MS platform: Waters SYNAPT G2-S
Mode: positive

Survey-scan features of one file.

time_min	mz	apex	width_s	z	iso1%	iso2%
6.25	1111.964	1.5e4	8	-	-	-
6.25	1112.494	1.5e4	11	-	-	-
6.25	1050.347	1.0e4	10	-	-	-
6.25	1112.077	1.0e4	9	-	-	-
6.25	1098.011	8.3e3	3	-	-	-
6.25	1182.025	6.8e3	15	-	-	-
6.25	1050.910	6.4e3	5	-	-	-
6.25	945.620	4.5e3	8	-	-	-
6.27	1050.522	1.1e4	13	-	-	-
6.27	1181.900	9.6e3	16	-	-	-
6.27	102.013	4.3e3	83	-	-	-
6.27	995.599	3.8e3	11	-	-	-
6.27	1050.186	3.2e3	17	-	-	-
6.27	1112.732	3.2e3	12	-	-	-
6.27	995.650	2.6e3	10	-	-	-
6.27	945.468	2.1e3	16	-	-	-
6.28	1050.578	9.9e3	18	-	-	-
6.28	1112.611	7.6e3	17	-	-	-
6.28	1050.801	7.5e3	18	-	-	-
6.28	995.231	6.6e3	9	-	-	-
6.28	995.495	5.8e3	12	-	-	-
6.28	1050.298	4.6e3	23	3	260	-
6.28	995.124	3.4e3	8	-	-	-
6.28	945.718	3.2e3	15	-	-	-
6.28	1113.202	1.7e3	8	-	-	-
6.30	1182.224	4.8e4	6	-	-	-
6.30	1181.587	3.8e4	4	-	-	-
6.30	1181.520	3.2e4	5	3	112	-
6.30	1181.647	2.7e4	4	-	-	-
6.30	1101.958	2.6e4	4	-	-	-
6.30	1112.693	2.6e4	5	-	-	-
6.30	1169.641	2.3e4	5	-	-	-
6.30	1112.315	2.2e4	11	-	-	-
6.30	1112.555	2.1e4	4	-	-	-
6.30	1166.010	2.1e4	7	-	-	-
6.30	936.159	1.9e4	4	-	-	-
6.30	936.560	1.9e4	4	-	-	-
6.30	1169.956	1.8e4	4	-	-	-
6.30	1166.274	1.7e4	4	-	-	-
6.30	1166.202	1.7e4	4	-	-	-
